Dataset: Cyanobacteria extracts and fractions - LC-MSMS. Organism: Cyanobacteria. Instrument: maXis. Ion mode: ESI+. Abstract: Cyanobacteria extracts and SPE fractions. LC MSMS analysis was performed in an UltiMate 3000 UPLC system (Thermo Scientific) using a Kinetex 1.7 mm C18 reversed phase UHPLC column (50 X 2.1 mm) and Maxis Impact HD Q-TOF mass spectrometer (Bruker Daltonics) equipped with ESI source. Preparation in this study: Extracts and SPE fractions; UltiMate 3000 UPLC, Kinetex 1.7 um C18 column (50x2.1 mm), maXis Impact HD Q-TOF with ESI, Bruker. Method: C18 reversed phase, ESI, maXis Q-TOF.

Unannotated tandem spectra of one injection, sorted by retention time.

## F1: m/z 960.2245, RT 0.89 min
#mass/charge	rel_int (%)
645.0184	13
644.0117	100
357.1938	9
342.2045	10
341.1982	36
340.1863	16
339.1836	65

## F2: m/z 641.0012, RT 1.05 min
#mass/charge	rel_int (%)
602.0273	100
601.9681	22
376.8810	17
339.1871	23
327.2174	32
316.8942	16

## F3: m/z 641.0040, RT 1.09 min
#mass/charge	rel_int (%)
603.0275	23
602.0200	100
393.8950	13
341.1917	21
339.1848	21
326.2017	18
325.2008	24
158.9437	21

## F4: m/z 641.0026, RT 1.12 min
#mass/charge	rel_int (%)
641.0105	16
622.0288	35
603.0411	18
602.0329	100
540.0034	17
325.2057	28
158.9430	17

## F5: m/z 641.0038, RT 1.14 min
#mass/charge	rel_int (%)
623.0278	10
622.0281	28
603.0310	15
602.0233	100
582.0236	10
433.8636	10
327.2177	10

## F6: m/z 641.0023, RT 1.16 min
#mass/charge	rel_int (%)
603.0236	17
602.0274	100
582.0082	14
574.8173	13
325.2065	22

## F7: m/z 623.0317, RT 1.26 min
#mass/charge	rel_int (%)
623.0318	100
558.0150	27
541.0070	10
540.0042	89
477.9851	34
475.9893	19
455.9828	17
415.9664	11
413.9698	13
393.9638	19
353.9467	5
351.9515	7
331.9437	10
289.9310	6

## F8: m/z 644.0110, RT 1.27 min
#mass/charge	rel_int (%)
644.0118	100
622.0330	4
602.0212	33
518.0001	8
504.8731	5
470.8766	5
449.0443	4
330.8899	6
292.9127	5

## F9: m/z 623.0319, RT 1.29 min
#mass/charge	rel_int (%)
623.0319	100
558.0150	28
541.0066	10
540.0037	86
477.9853	32
475.9902	20
457.9779	5
455.9824	17
415.9657	11
413.9704	12
393.9644	18
351.9515	8
331.9437	10
289.9319	5

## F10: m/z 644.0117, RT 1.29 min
#mass/charge	rel_int (%)
644.0096	100
637.9648	4
622.0293	5
603.0292	7
602.0207	31
582.0137	4
541.0194	4
540.0081	6
339.1891	4
327.2184	4
209.0985	4

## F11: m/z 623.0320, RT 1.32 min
#mass/charge	rel_int (%)
623.0313	100
558.0165	25
541.0065	8
540.0041	79
477.9851	30
475.9902	18
457.9783	4
455.9821	15
415.9666	10
413.9707	11
393.9637	17
351.9510	7
331.9438	9
289.9308	6

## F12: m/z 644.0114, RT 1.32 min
#mass/charge	rel_int (%)
644.0079	100
603.0312	10
602.0214	30
601.9641	6
582.0103	7
412.9722	4
382.8407	5
325.2157	5

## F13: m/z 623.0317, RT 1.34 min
#mass/charge	rel_int (%)
623.0315	100
558.0150	26
541.0059	10
540.0038	81
477.9854	31
475.9902	18
457.9790	5
455.9816	14
415.9666	11
413.9707	11
393.9638	20
351.9521	6
331.9442	9
289.9308	4

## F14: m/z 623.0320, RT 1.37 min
#mass/charge	rel_int (%)
623.0317	100
558.0150	28
541.0061	9
540.0041	84
477.9860	31
475.9900	19
457.9787	6
455.9828	17
415.9658	10
413.9713	12
393.9643	18
351.9513	7
331.9432	11
289.9313	6

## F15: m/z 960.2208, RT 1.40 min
#mass/charge	rel_int (%)
646.0136	5
645.0140	20
644.0140	100
358.1943	5
357.1932	21
343.2153	13
343.1788	4
342.2052	11
341.1999	42
340.1868	16
339.1823	73

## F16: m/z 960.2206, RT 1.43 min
#mass/charge	rel_int (%)
645.0130	11
644.0103	100
357.1968	7
342.2040	7
341.1975	27
340.1832	10
339.1847	52

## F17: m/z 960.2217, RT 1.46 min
#mass/charge	rel_int (%)
645.0135	14
644.0130	100
358.1991	5
357.1912	6
342.2024	8
341.1999	35
340.1868	18
339.1825	59
158.9429	6

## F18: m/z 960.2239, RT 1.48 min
#mass/charge	rel_int (%)
645.0135	15
644.0126	100
357.1932	11
343.2090	4
342.2003	7
341.1968	30
340.1870	15
339.1837	52
337.1719	4

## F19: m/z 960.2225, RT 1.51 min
#mass/charge	rel_int (%)
645.0200	9
644.0118	100
622.0356	4
357.1975	7
342.2039	7
341.2012	18
340.1900	9
339.1840	41

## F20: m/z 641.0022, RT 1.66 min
#mass/charge	rel_int (%)
641.0085	26
622.0309	26
602.0211	100
339.1839	28

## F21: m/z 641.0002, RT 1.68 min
#mass/charge	rel_int (%)
641.0021	13
622.0240	12
617.9694	10
603.0499	8
602.0236	100
582.0070	12
562.0216	12
484.9273	9
454.8524	11
339.1866	14
327.2244	14
268.9107	12

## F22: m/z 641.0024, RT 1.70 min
#mass/charge	rel_int (%)
641.0053	34
623.0283	13
622.0248	12
602.0230	100
542.0059	10
339.1890	14
325.2025	21

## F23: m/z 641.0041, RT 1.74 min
#mass/charge	rel_int (%)
622.0412	17
603.0259	30
602.0176	100
524.8493	17
522.8760	14
518.0358	14
428.2099	15
327.2235	20
325.1998	19

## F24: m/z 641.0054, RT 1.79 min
#mass/charge	rel_int (%)
641.0020	11
622.0203	13
603.0237	10
602.0247	100
582.0155	13
510.4000	10
366.8726	10
325.2039	17

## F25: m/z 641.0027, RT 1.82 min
#mass/charge	rel_int (%)
603.0251	24
602.0206	100
539.9963	12
327.2165	18
325.2026	24
302.8810	9
158.9427	12

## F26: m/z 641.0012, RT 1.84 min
#mass/charge	rel_int (%)
641.0031	9
638.1441	13
602.0239	100
582.0125	10
327.2186	10
325.2002	19
158.9455	11

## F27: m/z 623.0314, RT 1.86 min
#mass/charge	rel_int (%)
623.0316	100
558.0153	26
541.0060	9
540.0037	82
477.9851	30
475.9890	18
457.9780	4
455.9824	16
415.9661	11
413.9702	10
393.9641	16
351.9516	7
331.9441	9
289.9313	6

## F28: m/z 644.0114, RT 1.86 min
#mass/charge	rel_int (%)
644.0083	100
622.0201	5
603.0270	13
602.0226	44
582.0157	8
538.0032	5
527.9713	5
441.1386	5
424.9753	6
327.2173	5
325.2030	5

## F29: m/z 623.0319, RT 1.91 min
#mass/charge	rel_int (%)
623.0319	100
558.0153	27
541.0057	9
540.0036	84
477.9849	31
475.9896	17
457.9797	5
455.9818	15
415.9654	10
413.9715	11
393.9631	18
351.9512	6
331.9438	9
289.9320	5

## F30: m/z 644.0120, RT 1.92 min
#mass/charge	rel_int (%)
644.0103	100
637.9771	5
622.0295	10
603.0213	5
602.0166	36
582.0128	8
540.0040	6
460.7797	4
455.9789	6
370.8583	5
328.2145	5
327.2164	5

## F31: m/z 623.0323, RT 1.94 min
#mass/charge	rel_int (%)
623.0317	100
558.0153	30
541.0049	10
540.0038	90
477.9853	34
475.9892	22
457.9785	6
455.9823	19
415.9676	12
413.9715	13
393.9627	18
351.9529	8
331.9439	11
289.9315	7

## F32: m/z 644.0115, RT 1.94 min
#mass/charge	rel_int (%)
644.0129	100
639.9768	3
622.0222	5
603.0302	5
602.0215	28
583.0226	5
562.0055	3
540.0054	6
460.9855	3
428.8374	4
327.2188	10
325.1994	3
260.7996	3

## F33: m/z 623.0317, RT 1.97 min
#mass/charge	rel_int (%)
623.0319	100
558.0153	26
541.0062	9
540.0041	80
477.9850	30
475.9890	18
457.9800	5
455.9830	15
415.9664	9
413.9701	12
393.9635	17
351.9503	7
331.9444	7
289.9308	6

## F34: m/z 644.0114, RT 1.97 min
#mass/charge	rel_int (%)
644.0088	100
637.9728	8
622.0345	4
603.0156	8
602.0206	38
566.9058	5
562.0026	5
540.0065	6
341.2010	5
327.2164	5

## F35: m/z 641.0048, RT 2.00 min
#mass/charge	rel_int (%)
640.9970	14
622.0352	12
602.0228	100
393.0242	10
327.2250	15
323.1773	11
307.9863	10

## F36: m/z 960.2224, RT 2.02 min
#mass/charge	rel_int (%)
645.0163	14
644.0087	100
357.1900	10
342.2041	5
341.1989	38
340.1853	21
339.1814	59

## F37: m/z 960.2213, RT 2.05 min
#mass/charge	rel_int (%)
645.0139	14
644.0108	100
357.1987	6
341.1961	24
340.1884	16
339.1837	40

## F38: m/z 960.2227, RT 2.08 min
#mass/charge	rel_int (%)
645.0141	21
644.0128	100
622.0266	5
357.1931	7
343.2143	6
342.2047	6
341.2003	46
340.1863	15
339.1839	42

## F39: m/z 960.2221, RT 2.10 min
#mass/charge	rel_int (%)
645.0116	19
644.0128	100
357.1948	7
343.2118	8
342.2032	11
341.1991	33
340.1876	15
339.1841	55

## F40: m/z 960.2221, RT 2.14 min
#mass/charge	rel_int (%)
645.0092	9
644.0098	100
357.1988	11
343.1890	5
342.2021	5
341.1980	28
340.1902	19
339.1834	49

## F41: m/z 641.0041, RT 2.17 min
#mass/charge	rel_int (%)
641.0057	30
622.0255	17
602.0176	100
582.0182	19
521.9051	13
370.8687	13
341.1935	12
339.1897	19

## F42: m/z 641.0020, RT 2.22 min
#mass/charge	rel_int (%)
640.9970	13
603.0215	19
602.0260	100
582.0131	12
339.1824	21
327.2214	21
325.2001	18
318.6624	11

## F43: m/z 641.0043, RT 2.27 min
#mass/charge	rel_int (%)
637.9788	12
622.0321	14
603.0369	13
602.0231	100
573.8262	11
545.7946	12
356.9553	14
327.9920	14
325.2046	32
222.9223	14
158.9436	16

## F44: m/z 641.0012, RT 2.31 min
#mass/charge	rel_int (%)
641.0002	10
622.0248	26
603.0349	22
602.0215	100
540.0084	12
474.8250	10
327.2144	12

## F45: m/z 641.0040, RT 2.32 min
#mass/charge	rel_int (%)
641.0059	9
602.0244	100
502.8948	8
327.2179	10
323.1867	8

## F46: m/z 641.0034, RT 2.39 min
#mass/charge	rel_int (%)
603.0229	23
602.0212	100
545.4684	13
520.1887	14
325.1671	15
298.8803	16
232.9169	16

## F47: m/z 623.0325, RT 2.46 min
#mass/charge	rel_int (%)
623.0315	100
558.0148	27
541.0067	10
540.0042	83
477.9851	31
475.9897	18
457.9787	5
455.9829	17
415.9661	11
413.9706	11
393.9629	17
351.9513	7
331.9433	11
289.9312	5

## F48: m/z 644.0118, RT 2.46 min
#mass/charge	rel_int (%)
644.0132	100
622.0293	11
602.0193	26
341.2043	7
339.1850	5
327.1836	7

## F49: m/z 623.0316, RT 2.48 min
#mass/charge	rel_int (%)
623.0319	100
558.0151	27
541.0074	11
540.0043	81
477.9850	32
475.9893	20
457.9767	5
455.9826	16
415.9676	12
413.9708	11
393.9644	18
351.9508	8
331.9434	11
289.9303	6

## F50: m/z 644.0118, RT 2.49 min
#mass/charge	rel_int (%)
644.0090	100
639.9796	6
622.0214	7
602.0223	37
540.0045	7
392.0495	6
343.1848	6
320.9482	6
297.9726	6
268.9245	6

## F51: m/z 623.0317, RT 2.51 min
#mass/charge	rel_int (%)
623.0323	100
558.0156	26
541.0075	9
540.0045	81
477.9855	32
475.9902	17
457.9786	5
455.9829	15
415.9670	11
413.9705	10
393.9637	18
351.9517	7
331.9447	8
289.9317	5

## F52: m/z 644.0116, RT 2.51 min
#mass/charge	rel_int (%)
644.0131	100
637.9893	5
622.0320	15
603.0198	7
602.0251	40
518.0018	5
434.9507	6
390.8939	7
327.2167	10
325.1987	9

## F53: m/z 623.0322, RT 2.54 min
#mass/charge	rel_int (%)
623.0315	100
558.0158	25
541.0076	10
540.0038	77
477.9857	29
475.9892	16
457.9766	5
455.9830	15
415.9671	10
413.9711	10
393.9638	16
351.9511	6
331.9436	8
289.9308	5

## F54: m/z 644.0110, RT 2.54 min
#mass/charge	rel_int (%)
644.0119	100
622.0372	6
603.0155	7
602.0165	25
318.8247	5

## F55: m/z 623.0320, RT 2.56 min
#mass/charge	rel_int (%)
623.0319	100
558.0145	28
541.0057	10
540.0032	89
477.9850	33
475.9894	20
457.9778	6
455.9836	18
415.9666	11
413.9702	11
393.9631	19
351.9508	7
331.9428	10
289.9311	6

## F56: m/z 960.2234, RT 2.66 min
#mass/charge	rel_int (%)
645.0175	16
644.0110	100
529.8675	4
358.1989	6
357.1993	15
343.2117	5
342.2108	5
341.2015	36
340.1844	14
339.1836	60
337.1634	4

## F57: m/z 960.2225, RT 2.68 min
#mass/charge	rel_int (%)
645.0104	21
644.0082	100
357.1982	18
343.2119	8
342.2007	8
341.1971	52
340.1856	12
339.1830	78
339.1448	5
337.1729	7
226.9325	5

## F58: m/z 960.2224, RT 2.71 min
#mass/charge	rel_int (%)
646.0212	7
645.0131	10
644.0114	100
357.1883	9
343.2140	7
342.2023	10
341.2024	40
340.1870	23
339.1841	62
158.9442	4

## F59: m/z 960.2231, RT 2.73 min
#mass/charge	rel_int (%)
645.0128	18
644.0107	100
357.1992	11
342.2058	9
341.2000	37
340.1849	24
339.1830	78

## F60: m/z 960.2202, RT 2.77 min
#mass/charge	rel_int (%)
645.0195	13
644.0126	100
342.2023	8
341.1980	30
340.1843	16
339.1826	53

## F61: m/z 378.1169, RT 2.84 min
#mass/charge	rel_int (%)
378.1162	100
376.1201	79
358.1143	5
339.1860	8
296.1878	7
202.1032	9
186.1093	9
174.1071	42
173.0982	8
172.0908	17
160.0856	8
159.0825	39
158.0732	16
145.0677	6

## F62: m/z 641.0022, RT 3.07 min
#mass/charge	rel_int (%)
602.0222	81
582.0170	23
506.8105	23
499.8267	26
431.8587	74
429.8590	100
427.8448	23
414.8493	26
370.7754	28
325.1964	49

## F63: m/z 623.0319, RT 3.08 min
#mass/charge	rel_int (%)
623.0320	100
558.0154	25
541.0062	9
540.0045	82
477.9849	32
475.9898	19
457.9804	5
455.9820	17
415.9669	12
413.9711	12
393.9636	18
351.9509	6
331.9441	9
289.9312	5

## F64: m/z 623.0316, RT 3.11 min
#mass/charge	rel_int (%)
623.0318	100
558.0154	28
541.0064	9
540.0035	87
477.9850	34
475.9891	18
457.9790	5
455.9821	17
415.9669	12
413.9703	13
393.9641	18
351.9516	8
331.9437	11
289.9311	6

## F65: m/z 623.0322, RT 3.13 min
#mass/charge	rel_int (%)
623.0318	100
558.0145	26
541.0059	8
540.0037	82
477.9850	31
475.9890	16
457.9777	6
455.9843	13
415.9663	12
413.9704	12
393.9635	16
351.9523	7
331.9445	9
289.9320	6

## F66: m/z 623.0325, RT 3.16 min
#mass/charge	rel_int (%)
623.0320	100
558.0148	28
541.0080	9
540.0039	85
477.9850	31
475.9911	18
457.9798	5
455.9830	16
415.9676	12
413.9714	13
393.9634	19
351.9531	6
331.9453	10
289.9322	4

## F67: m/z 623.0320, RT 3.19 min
#mass/charge	rel_int (%)
623.0320	100
558.0153	30
541.0063	10
540.0045	83
477.9860	33
475.9899	20
457.9796	5
455.9827	16
415.9673	10
413.9716	13
393.9635	17
351.9511	7
331.9435	10
289.9309	5

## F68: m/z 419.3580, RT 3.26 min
#mass/charge	rel_int (%)
419.3558	29
401.3443	5
144.0960	7
143.0946	100
131.0956	4
114.0647	30
84.0503	12

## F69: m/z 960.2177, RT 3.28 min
#mass/charge	rel_int (%)
645.0030	14
644.0106	100
357.1936	17
341.1993	44
340.1873	23
339.1849	38
149.0224	5

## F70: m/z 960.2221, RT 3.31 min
#mass/charge	rel_int (%)
645.0099	18
644.0107	100
359.2076	5
357.1975	8
343.2105	5
342.2074	4
341.1998	41
340.1844	20
339.1830	55
277.1219	4

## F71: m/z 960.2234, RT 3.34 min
#mass/charge	rel_int (%)
645.0128	20
644.0096	100
622.0198	8
429.0792	5
357.1928	12
343.2124	12
342.1990	7
341.2019	33
340.1881	17
339.1835	67

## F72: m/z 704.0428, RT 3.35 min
#mass/charge	rel_int (%)
704.0468	17
702.0443	9
644.0091	42
433.8366	10
432.8402	7
431.8395	92
430.8427	10
429.8412	100
428.8449	8
427.8424	36
352.9219	5
350.9183	18
348.9207	14
255.1615	5

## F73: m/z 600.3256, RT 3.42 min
#mass/charge	rel_int (%)
600.3251	11
526.7864	22
493.7748	12
438.2515	13
352.1807	10
351.0442	14
325.1453	15
295.1561	10
178.0647	11
169.0832	16
168.0810	77
150.0687	87
141.0857	11
140.0837	100

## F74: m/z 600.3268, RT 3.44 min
#mass/charge	rel_int (%)
526.7850	15
436.2375	15
325.1433	16
297.1445	15
251.1252	16
206.0644	19
178.0656	27
169.0830	12
168.0823	90
151.0706	15
150.0700	91
140.0841	100
120.0555	13
70.0330	14

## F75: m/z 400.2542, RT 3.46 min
#mass/charge	rel_int (%)
205.0618	14
189.0372	8
188.0339	76
186.1293	9
171.1004	4
170.0970	42
154.1007	19
138.0680	19
115.1049	8
114.1016	100

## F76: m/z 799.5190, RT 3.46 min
#mass/charge	rel_int (%)
799.5179	60
769.4963	16
768.4939	47
767.4919	90
560.3324	17
559.3297	42
496.2598	18
374.1816	18
206.0644	12
205.0613	90
188.0335	40
154.1006	8
115.1051	8
114.1016	100

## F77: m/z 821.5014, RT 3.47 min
#mass/charge	rel_int (%)
821.5017	100
750.4062	1
690.3657	1

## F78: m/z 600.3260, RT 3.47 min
#mass/charge	rel_int (%)
600.3299	15
438.2451	14
436.2384	11
314.1303	12
313.1315	85
251.1244	21
186.0923	11
178.0700	20
168.0816	64
150.0693	66
141.0907	16
140.0838	100
120.0558	11
70.0335	16

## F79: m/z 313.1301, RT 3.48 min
#mass/charge	rel_int (%)
313.1298	100
269.1024	8
267.0968	6
222.9388	7
174.8792	9
154.9622	11
149.0710	10
136.9495	25
134.9380	6
130.0514	7
129.0421	6
107.0335	7
97.9659	7
91.0257	8

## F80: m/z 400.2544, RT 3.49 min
#mass/charge	rel_int (%)
205.0614	11
189.0370	8
188.0337	70
186.1297	9
170.0970	36
154.1005	18
138.0675	16
115.1053	8
114.1016	100

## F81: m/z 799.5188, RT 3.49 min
#mass/charge	rel_int (%)
799.5191	49
769.4955	14
768.4957	41
767.4930	79
560.3319	13
559.3286	37
496.2589	17
374.1819	18
206.0645	13
205.0617	81
188.0340	38
170.0978	7
154.1006	8
114.1016	100

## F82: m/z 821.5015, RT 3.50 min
#mass/charge	rel_int (%)
821.5010	100
750.4094	1
749.3995	1
622.0288	1

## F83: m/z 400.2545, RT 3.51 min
#mass/charge	rel_int (%)
205.0616	11
189.0365	12
188.0340	76
186.1294	9
170.0970	40
154.1010	18
138.0677	20
115.1046	8
114.1016	100

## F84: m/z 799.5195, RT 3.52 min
#mass/charge	rel_int (%)
799.5187	47
769.4946	15
768.4943	47
767.4917	71
560.3304	12
559.3298	38
496.2604	18
464.2313	7
374.1829	16
206.0639	10
205.0619	83
188.0336	35
170.0967	8
114.1018	100

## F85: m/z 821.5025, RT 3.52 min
#mass/charge	rel_int (%)
821.5021	100
748.4073	1
618.8192	1
581.3219	1
482.8002	1
288.9052	1

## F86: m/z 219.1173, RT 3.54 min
#mass/charge	rel_int (%)
156.0371	5
130.0611	17
112.0496	5
105.0426	30
99.9423	4
87.0707	4
86.0671	100
73.9919	18

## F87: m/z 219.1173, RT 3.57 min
#mass/charge	rel_int (%)
175.1230	4
130.0608	11
112.0498	4
86.0671	100
73.9923	17

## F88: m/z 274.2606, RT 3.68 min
#mass/charge	rel_int (%)
274.2606	100
257.2517	4
256.2503	21
188.9485	4
175.1227	29
131.0653	3
130.0618	9
106.0594	4
102.0630	5
88.0459	8
87.0712	7
86.0669	66
73.9933	5

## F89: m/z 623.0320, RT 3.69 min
#mass/charge	rel_int (%)
623.0323	100
558.0150	26
541.0067	9
540.0041	83
477.9854	32
475.9901	15
455.9829	15
415.9665	11
413.9702	10
393.9629	15
353.9473	4
351.9514	6
331.9445	7
289.9307	5

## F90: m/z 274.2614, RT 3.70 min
#mass/charge	rel_int (%)
274.2606	100
256.2486	22
254.2336	2
230.2324	3
175.1253	21
158.9070	5
130.0604	5
106.0597	10
102.0640	3
99.9594	3
88.0469	9
86.0672	35
84.9303	3
70.0359	3

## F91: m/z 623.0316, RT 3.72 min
#mass/charge	rel_int (%)
623.0320	100
558.0156	28
541.0055	9
540.0043	86
477.9854	30
475.9903	17
457.9774	5
455.9830	17
415.9658	11
413.9703	13
393.9642	19
351.9511	7
331.9435	9
289.9310	5
